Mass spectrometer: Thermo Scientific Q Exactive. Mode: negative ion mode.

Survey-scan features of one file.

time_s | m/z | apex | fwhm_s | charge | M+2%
63 | 258.975 | 1.3e5 | 13 | - | -
63 | 266.997 | 4.5e4 | 4 | - | -
63 | 356.915 | 3.8e4 | 9 | - | -
63 | 424.912 | 3.7e4 | 8 | - | -
63 | 301.931 | 4.5e4 | 14 | - | -
64 | 239.059 | 1.6e5 | 11 | - | -
64 | 183.037 | 5.3e4 | 7 | - | -
65 | 120.987 | 5.2e4 | 3 | - | -
66 | 225.062 | 3.7e4 | 11 | - | -
66 | 115.007 | 3.6e4 | 14 | - | -
68 | 380.905 | 7.4e4 | 23 | - | -
71 | 276.931 | 1.8e5 | 29 | - | -
73 | 121.072 | 3.6e4 | 16 | - | -
74 | 222.991 | 7.9e4 | 24 | - | -
79 | 299.972 | 3.9e4 | 29 | - | -
82 | 210.931 | 2.2e5 | 14 | - | -
82 | 336.898 | 1.8e5 | 21 | 1 | 12
82 | 300.968 | 1.5e5 | 29 | - | -
82 | 250.981 | 1.1e5 | 14 | - | -
82 | 232.979 | 9.7e4 | 18 | - | -
82 | 286.912 | 6.2e4 | 9 | - | -
82 | 232.925 | 5.7e4 | 18 | - | -
82 | 209.934 | 5.4e4 | 16 | - | -
82 | 335.902 | 4.2e4 | 20 | - | -
82 | 252.978 | 4.0e4 | 13 | - | -
83 | 196.994 | 2.4e5 | 18 | 1 | 7
83 | 258.921 | 1.2e5 | 27 | - | -
83 | 275.935 | 4.1e4 | 29 | - | -
85 | 360.935 | 3.7e4 | 23 | - | -
88 | 143.991 | 5.3e4 | 10 | - | -
88 | 236.953 | 9.0e4 | 47 | - | -
88 | 417.904 | 4.4e4 | 10 | - | -
90 | 278.000 | 1.7e5 | 22 | - | -
90 | 339.927 | 1.2e5 | 10 | - | -
90 | 313.931 | 9.9e4 | 26 | - | -
91 | 124.984 | 1.9e5 | 9 | - | -
91 | 85.004 | 1.6e5 | 4 | - | -
91 | 356.171 | 1.5e5 | 42 | 1 | -
91 | 183.037 | 8.5e4 | 8 | - | -
91 | 221.874 | 6.9e4 | 5 | - | -
